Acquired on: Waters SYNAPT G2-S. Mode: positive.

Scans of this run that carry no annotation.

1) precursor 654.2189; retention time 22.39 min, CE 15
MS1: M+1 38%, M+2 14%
177.0529 100
159.0465 83
131.0287 67
135.0099 40
612.7712 39
370.7379 37
500.2269 32
509.6739 32
637.3936 30
199.8794 29
225.8704 29
435.1010 29
557.1990 28
388.4243 26
585.4007 26
604.5486 26
495.4334 26
555.5543 26

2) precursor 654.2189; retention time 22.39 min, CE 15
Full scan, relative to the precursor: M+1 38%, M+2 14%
159.0433 100
235.0518 32
178.0558 30
620.3743 29
135.0069 27
637.2812 24
327.8053 23
507.3059 23
357.7161 23
203.1215 21
177.0534 20
438.8082 20
159.0850 19
170.8424 19
161.0403 18
248.0197 18
324.6572 18
523.3384 18

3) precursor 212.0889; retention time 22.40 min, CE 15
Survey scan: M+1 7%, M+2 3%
207.8679 100
91.8837 87
62.0284 71
141.1012 67
146.8802 67
53.0698 61
132.0245 54
63.9468 50
100.8969 50
69.9638 49
198.0944 49
202.7929 49
120.9057 48
89.9857 46
170.8538 46
204.8693 46
117.0010 44
146.9193 44

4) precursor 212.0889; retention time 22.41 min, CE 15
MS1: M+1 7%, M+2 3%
122.9547 100
176.0682 88
78.9832 79
140.9629 77
132.0821 70
113.9506 39
100.9966 38
111.9846 38
152.9615 38
195.9782 38
199.1293 38
55.0549 36
142.0533 36
154.0272 36
157.2065 36
160.0452 36
62.9884 35
130.1305 34

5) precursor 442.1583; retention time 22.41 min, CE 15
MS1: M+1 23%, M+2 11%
159.0431 100
409.9319 39
137.8389 35
324.0334 34
215.9943 34
135.0072 33
103.9250 31
382.2296 31
119.9564 31
334.0912 31
399.1830 30
333.9753 29
180.1272 28
50.0170 27
255.7689 27
300.9378 27
365.4016 27
424.3720 25

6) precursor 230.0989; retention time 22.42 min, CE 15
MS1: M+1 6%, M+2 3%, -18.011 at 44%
131.0135 100
157.8664 98
169.8912 96
141.0360 87
78.9865 76
149.0767 69
101.0054 64
116.9840 62
170.1284 62
111.0245 60
67.9247 49
148.0851 49
197.0745 49
103.0199 47
188.0788 44
216.0842 44
119.0111 40
146.0945 40

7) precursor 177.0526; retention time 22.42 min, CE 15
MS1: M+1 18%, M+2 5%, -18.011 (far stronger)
159.0458 100
116.9967 88
101.0075 85
78.9849 85
62.9887 83
113.0053 76
160.0435 65
148.0506 56
109.0275 50
116.9922 50
117.0010 46
66.8925 45
85.0118 38
103.0183 38
115.0191 35
161.0789 35
79.0546 30
62.9232 29

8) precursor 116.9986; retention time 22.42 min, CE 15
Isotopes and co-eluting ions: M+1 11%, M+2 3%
53.2678 100
69.7957 88

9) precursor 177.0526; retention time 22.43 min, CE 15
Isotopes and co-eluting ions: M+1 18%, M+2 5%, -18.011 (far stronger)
78.9850 100
159.0459 76
97.0107 40
101.0051 38
119.9846 36
132.0759 31
116.9991 27
141.0314 23
160.0423 20
63.9904 19
131.0495 18
135.0093 18
113.0031 17
143.0306 16
85.0096 12
160.0489 12
81.0687 11
131.0420 11

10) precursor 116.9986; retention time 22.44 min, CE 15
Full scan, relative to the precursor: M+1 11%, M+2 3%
116.9978 100
106.7549 52

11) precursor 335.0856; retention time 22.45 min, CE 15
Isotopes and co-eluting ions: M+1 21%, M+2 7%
138.9489 100
219.0087 54
261.0516 50
122.9551 29
156.9594 27
200.9971 25
164.9626 22
159.0439 21
190.9771 19
139.9494 15
194.9725 14
262.0530 12
202.9773 10
162.9828 9
188.9974 9
176.9623 8
220.9866 8
174.9830 8

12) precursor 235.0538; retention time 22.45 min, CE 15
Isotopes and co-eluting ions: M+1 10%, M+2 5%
138.9490 100
164.9644 36
202.0839 20
78.9846 20
235.0523 19
97.9925 17
125.0915 16
116.0176 14
120.9393 14
171.9699 14
200.9987 14
190.9737 13
136.0947 12
199.0581 12
139.9435 11
113.9981 9
114.1522 9
120.0125 9

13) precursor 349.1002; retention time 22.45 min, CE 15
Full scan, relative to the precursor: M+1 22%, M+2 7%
261.0554 100
138.9489 99
122.9541 89
219.0073 81
190.9776 81
200.9957 52
84.9785 50
164.9611 42
162.9837 40
79.0543 33
201.0023 31
202.9767 30
262.0490 24
170.9893 24
265.0182 23
178.9801 23
154.1306 21
140.9653 20

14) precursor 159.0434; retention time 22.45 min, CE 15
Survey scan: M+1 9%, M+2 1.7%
89.0045 100
148.0165 49
115.0201 36
117.9983 35
159.0469 32
78.9827 31
97.0086 31
113.0031 27
85.0115 26
141.0341 25
132.9940 21

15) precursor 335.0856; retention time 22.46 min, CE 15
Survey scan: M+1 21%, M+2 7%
138.9492 100
261.0537 40
219.0093 39
164.9642 24
122.9547 23
159.0420 21
194.9733 20
190.9770 19
156.9586 18
200.9980 14
202.9768 14
139.9481 14
162.9838 11
140.9449 10
174.9825 9
140.9641 9
160.0438 8
262.0528 8

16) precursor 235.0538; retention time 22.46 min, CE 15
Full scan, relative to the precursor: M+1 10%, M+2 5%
193.1128 100
138.9489 90
99.9581 65
235.0516 60
167.9439 57
103.0206 49
95.0465 41
140.9445 41
122.9552 35
180.9753 32
148.0710 31
161.0403 31
148.9722 30
182.9559 28
120.9382 26
129.0332 26
135.0653 26
148.9645 22

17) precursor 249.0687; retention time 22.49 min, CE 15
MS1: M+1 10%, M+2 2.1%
53.0339 100
142.8163 75
77.0388 71
72.9409 69
147.9876 69
138.9486 67
222.9183 61
197.0881 59
122.1199 56
180.8224 52
92.0902 51
63.9395 47
92.0137 47
99.9196 47
83.9004 44
184.2001 44
204.1351 44
192.8122 43

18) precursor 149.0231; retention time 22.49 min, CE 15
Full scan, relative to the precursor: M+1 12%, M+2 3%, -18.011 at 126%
93.0010 100
92.0487 91
82.0655 74
90.0142 74
79.0002 68
134.0055 66
131.8689 48
114.0891 43

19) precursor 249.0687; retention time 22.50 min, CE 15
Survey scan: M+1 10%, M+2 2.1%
122.9546 100
138.9486 68
102.9519 25
56.8907 20
136.0740 20

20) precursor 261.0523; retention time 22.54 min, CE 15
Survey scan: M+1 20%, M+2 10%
51.0752 100
170.7999 79
182.9754 59
133.1703 55
202.8598 55
107.0907 54
122.9564 51
224.1306 50
113.9874 49
185.9692 49
107.0409 48
125.9180 46
217.1153 42
104.1350 41
164.9831 41
227.1766 41
140.0894 40
195.8006 38

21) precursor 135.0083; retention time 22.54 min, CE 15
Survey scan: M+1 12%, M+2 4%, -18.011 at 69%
77.2903 100
80.6344 88
98.4777 87
111.4912 87
77.0075 70
114.4379 65
126.8128 54
129.3198 51
93.0006 43
128.4250 43
79.1225 38

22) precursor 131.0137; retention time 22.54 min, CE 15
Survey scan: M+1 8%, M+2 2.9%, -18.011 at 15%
68.2230 100
68.3947 73
78.9862 6
101.9729 5

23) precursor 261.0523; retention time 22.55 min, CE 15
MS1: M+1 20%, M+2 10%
164.9621 100
139.9489 90
261.0501 79
104.9439 54
178.9779 41
176.0680 38
220.0077 38
138.9485 36
243.2195 36
219.0046 33
116.0153 32
140.9621 31
122.9570 28
133.9969 23
156.9576 23

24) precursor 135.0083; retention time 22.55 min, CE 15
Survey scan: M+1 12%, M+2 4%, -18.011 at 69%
50.0178 100
78.9845 84
129.7766 69

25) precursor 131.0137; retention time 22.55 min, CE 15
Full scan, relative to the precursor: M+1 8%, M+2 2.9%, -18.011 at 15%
70.0452 100
62.9914 20
86.9888 16
88.0681 15

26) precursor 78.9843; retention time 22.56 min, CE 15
72.7156 100
60.9197 84
62.6709 70
66.6375 59
70.3109 50
56.0872 46
60.9742 44
68.0080 44
55.8087 43
50.3722 41
64.2324 41
59.7526 38
56.0606 36
75.5632 36
55.8955 33
52.1790 31
66.1563 31
68.9873 31

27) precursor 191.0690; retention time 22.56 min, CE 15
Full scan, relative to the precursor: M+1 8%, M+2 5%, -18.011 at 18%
133.0269 100
141.0332 100
132.0696 94
96.9245 74
113.0026 74
101.0058 71
108.9925 68
117.9986 65
159.0441 65
121.9653 61
135.1705 56
103.0217 53
133.0082 53
151.0502 53
123.0074 44
133.9977 44
137.1033 44
77.0053 41

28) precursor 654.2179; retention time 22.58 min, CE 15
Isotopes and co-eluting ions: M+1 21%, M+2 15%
443.9028 100
130.9319 83
177.0539 78
610.8806 63
588.9855 58
159.0480 58
195.2216 57
603.0357 57
130.9859 55
145.0352 55
496.2560 51
155.1081 48
335.9912 46
501.2728 45
381.8253 43
446.7566 42
481.9875 40
221.1311 39

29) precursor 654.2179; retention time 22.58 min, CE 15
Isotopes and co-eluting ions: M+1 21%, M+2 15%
177.0538 100
159.0424 55
135.0090 50
541.3329 37
493.5994 36
261.0511 34
536.2144 30
602.2559 30
604.1881 28
258.9508 28
510.6651 28
135.0046 27
320.3079 26
264.7762 22
52.9352 22
592.2573 20
286.1593 19
160.0444 19

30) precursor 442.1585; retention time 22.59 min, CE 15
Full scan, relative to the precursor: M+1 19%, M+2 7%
159.0447 100
159.9539 72
316.7021 65
354.0688 53
240.0946 46
74.0400 44
132.1643 39
291.1398 36
211.1359 33
249.2665 31
302.7159 31
131.0144 30
141.0920 30
290.0009 30
76.0675 29
203.0598 29
376.0009 29
91.0268 28

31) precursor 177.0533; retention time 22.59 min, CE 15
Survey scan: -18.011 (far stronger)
78.9844 100
135.0093 53
103.0206 45
116.9949 44
117.0368 43
159.0444 35
84.8828 33
135.0858 33
159.0390 33
106.9975 25
85.0115 24
101.0022 24
174.9258 23
80.9802 22
160.0434 19
161.0375 18
62.9910 16
119.0113 15

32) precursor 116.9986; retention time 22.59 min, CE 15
116.9990 100
55.4431 52
88.3302 45

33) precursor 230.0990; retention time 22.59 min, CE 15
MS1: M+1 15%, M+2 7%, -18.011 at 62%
116.9989 100
159.0433 52
87.0899 50
197.0767 42
199.0028 35
114.0346 34
115.0169 20
111.0092 19
159.0389 19
173.1035 18
78.9858 16
120.9762 15
155.0779 15
216.2409 15
87.0184 14
202.1469 12
105.0685 11
156.9535 11

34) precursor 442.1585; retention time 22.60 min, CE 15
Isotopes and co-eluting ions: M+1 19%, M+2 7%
159.0457 100
159.0422 52
131.0121 29
264.9206 17
247.9176 17
410.9928 16
177.8283 16
160.0460 15
385.4705 14
175.0964 14
78.9827 14
113.0030 14
216.9227 12
307.1493 11
135.0044 10
408.7797 10
119.8625 9
141.0351 9

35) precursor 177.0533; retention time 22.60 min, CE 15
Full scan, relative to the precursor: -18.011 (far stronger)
159.0432 100
116.9990 67
129.0339 56
118.0005 46
119.0146 45
97.0100 44
138.1017 36
78.9865 33
103.0187 28
113.0045 28
115.0185 27
110.0707 24
161.0780 22
130.0381 20
135.0095 19
78.9827 19
85.0090 18
104.9977 18

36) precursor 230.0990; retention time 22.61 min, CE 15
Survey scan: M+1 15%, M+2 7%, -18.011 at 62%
159.0437 100
201.0369 50
170.1232 44
115.0216 40
135.0090 37
160.0589 25
79.0516 24
124.9757 22
131.0719 21
116.9954 21
121.0883 19
124.0950 17
133.0311 16
58.0150 15
113.1038 15
70.0670 13
188.9786 13
78.9836 12

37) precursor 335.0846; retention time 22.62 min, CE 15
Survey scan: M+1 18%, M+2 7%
138.9489 100
219.0062 43
261.0503 30
122.9545 25
139.9484 24
190.9745 20
162.9824 17
200.9976 13
164.9631 13
156.9579 12
159.0432 10
194.9724 10
202.9769 8
220.0086 8
140.9631 7
140.9470 7
262.0550 7
131.0122 6

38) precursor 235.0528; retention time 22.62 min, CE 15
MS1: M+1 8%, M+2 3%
138.9478 100
154.1351 40
167.1236 33
138.9540 25
139.0361 23
138.9408 20
206.0097 19
146.9881 18
194.9746 18
162.9820 17
113.1081 15
166.9413 15
136.9684 14
156.9562 14
165.0634 14
219.0051 14

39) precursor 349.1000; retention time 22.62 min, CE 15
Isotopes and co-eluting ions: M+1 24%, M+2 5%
200.9983 100
122.9534 93
190.9789 89
261.0515 87
138.9483 76
219.0091 70
262.0525 51
220.0104 48
140.9649 46
164.9631 41
156.9585 37
263.0525 34
140.9445 31
178.9776 30
81.0681 29
167.1094 27
156.9544 26
139.9496 26

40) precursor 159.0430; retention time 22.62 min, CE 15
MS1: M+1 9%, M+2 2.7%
159.0424 100
86.9892 81
113.0024 66
87.0262 62
141.0341 60
101.0052 44
119.0146 44
89.0031 42
79.0535 37
131.0143 27
105.9990 26
62.9893 25
105.0021 24
95.0158 22
103.0217 22
115.0169 22
85.0077 21
116.9999 21

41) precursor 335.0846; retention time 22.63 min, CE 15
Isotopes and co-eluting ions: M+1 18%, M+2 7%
138.9487 100
219.0063 53
122.9541 52
261.0519 51
156.9568 45
164.9623 27
190.9776 26
200.9979 23
159.0425 21
262.0520 21
202.9759 16
162.9814 14
81.0686 10
139.9490 9
140.9447 9
146.9509 9
194.9710 8
220.9873 8

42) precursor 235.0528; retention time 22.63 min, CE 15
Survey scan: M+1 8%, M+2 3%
235.0535 100
194.9721 64
209.0765 56
51.0725 53
138.9479 53
152.1115 49
145.1257 43
159.0430 36
56.0514 36
152.9597 35
111.0909 31
199.0612 31
122.9545 29
78.9828 28
157.9572 28
139.9443 25
174.9716 25
155.0086 24

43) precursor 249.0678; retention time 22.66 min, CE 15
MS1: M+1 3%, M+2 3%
176.0756 100
69.0928 97
202.2390 89
110.0178 85
103.0539 74
132.8799 70
106.8707 65
50.0096 64
99.0928 64
77.8839 59
158.8572 57
78.0410 55
230.1028 54
234.2535 54
53.0392 49
86.9131 47
58.0378 46
232.0234 46

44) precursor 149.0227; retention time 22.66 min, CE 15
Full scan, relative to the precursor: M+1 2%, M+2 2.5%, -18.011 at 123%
63.5147 100
54.1999 35
104.9999 27
83.6575 17
94.1561 16
120.0175 15
53.0472 12

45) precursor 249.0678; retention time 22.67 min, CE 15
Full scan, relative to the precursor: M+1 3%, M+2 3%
141.0977 100
127.9530 69
173.1268 67
156.9589 62
117.0662 49
235.1692 49
178.0052 47
249.0716 40
211.1019 38
217.1192 37
97.9455 36
114.9501 36
132.1011 36
122.9536 33
138.9469 33

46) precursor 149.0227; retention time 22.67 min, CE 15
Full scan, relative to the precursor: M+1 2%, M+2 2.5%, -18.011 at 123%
77.0075 100
81.4527 82
70.7724 68
95.0169 66
94.7305 42
51.4591 39

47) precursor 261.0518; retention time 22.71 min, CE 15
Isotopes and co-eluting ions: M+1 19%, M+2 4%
242.9000 100
201.0434 83
78.9845 79
95.1234 78
122.9521 73
210.1003 73
162.8536 67
69.9676 61
231.2779 59
79.0302 57
251.2468 54
257.9312 52
118.1126 51
127.9048 48
54.0666 46
68.0930 46
138.9486 46
253.8629 46

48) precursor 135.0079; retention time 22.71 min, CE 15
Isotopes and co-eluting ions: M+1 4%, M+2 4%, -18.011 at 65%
53.3893 100
104.9998 30
65.9831 12
73.3165 12
59.8102 10
86.8659 9
71.3065 9

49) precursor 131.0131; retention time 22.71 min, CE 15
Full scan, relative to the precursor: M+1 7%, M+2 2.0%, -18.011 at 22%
115.5639 100
78.9842 79
104.0252 79
107.0138 74

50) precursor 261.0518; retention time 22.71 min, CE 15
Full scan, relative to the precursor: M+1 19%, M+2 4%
138.9489 100
122.9544 61
182.9859 34
172.9686 33
190.9757 30
232.7588 30
146.9530 26
156.9604 26
197.0483 26
198.9813 24
160.9652 22
162.9831 22
135.0044 21
144.0718 20
156.0153 20
219.0103 18
104.9439 16
152.0393 16

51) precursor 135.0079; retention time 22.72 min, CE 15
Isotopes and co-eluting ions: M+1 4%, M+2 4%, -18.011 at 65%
107.0165 100
74.6880 54
62.9919 40
111.0390 39

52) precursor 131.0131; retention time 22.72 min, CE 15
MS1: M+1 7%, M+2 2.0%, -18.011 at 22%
59.1794 100

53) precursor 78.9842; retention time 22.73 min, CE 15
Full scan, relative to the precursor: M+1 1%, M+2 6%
73.7921 100
66.6841 70
65.3278 59
53.8643 55
58.8610 51
56.2933 50
64.9058 50
58.7619 48
61.3416 45
51.3230 43
55.8030 42
64.4662 42
76.3230 41
57.5610 37
56.9240 36
58.0089 34
72.9567 27
64.0614 26

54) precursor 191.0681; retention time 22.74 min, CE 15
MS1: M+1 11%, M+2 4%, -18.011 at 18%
115.0177 100
132.0120 85
156.9602 83
78.9828 69
184.0556 69
149.0253 68
129.0357 57
66.9642 54
100.9997 46

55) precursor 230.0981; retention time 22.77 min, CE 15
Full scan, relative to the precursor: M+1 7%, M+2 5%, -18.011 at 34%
176.1001 100
159.0406 75
93.9005 46
218.9375 33
125.0684 30
114.0055 29
145.0714 26
141.0302 25
72.9134 25
87.0270 25
135.0105 23
87.9875 20
190.1071 17
101.0033 16
174.0275 16
111.0245 14
86.0565 12
104.9954 12

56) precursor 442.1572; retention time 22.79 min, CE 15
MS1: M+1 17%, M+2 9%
159.0420 100
159.0463 82
131.0151 66
135.0102 53
290.9306 30
177.0521 29
158.9743 27
390.1794 26
174.1135 25
64.9866 24
116.9988 24
129.0332 23
160.0497 22
141.0302 18
125.9706 16
176.9871 16
202.9037 16
234.9200 16

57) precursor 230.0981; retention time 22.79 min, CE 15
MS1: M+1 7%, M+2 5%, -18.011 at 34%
135.0074 100
115.0174 89
131.0176 72
103.0202 59
110.9755 57
161.0382 54
230.0960 52
202.1262 48
115.0214 46
193.0582 43
159.0494 41
116.9979 39
152.9801 39
78.9858 33

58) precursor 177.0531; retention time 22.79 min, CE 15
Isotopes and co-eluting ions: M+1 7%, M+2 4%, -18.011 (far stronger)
103.0207 100
116.9981 83
62.9898 65
160.0456 52
78.9846 40
159.0440 34
133.0282 24
115.0216 20
131.0494 17
98.9708 15
107.0109 14
131.0139 11
121.0296 11
140.0897 11
101.0031 10
141.0312 10
142.0348 10
168.0166 10

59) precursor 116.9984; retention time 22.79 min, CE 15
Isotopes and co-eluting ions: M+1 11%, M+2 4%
78.9846 100

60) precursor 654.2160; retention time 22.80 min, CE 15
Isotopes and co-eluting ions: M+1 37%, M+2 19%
177.0515 100
159.0452 87
135.0092 57
131.0505 42
335.0937 40
215.0013 36
573.3302 33
409.0413 28
155.1353 24
445.0779 24
651.1552 24
159.0379 22
160.1125 18
133.0265 16
261.0466 16
160.0445 15
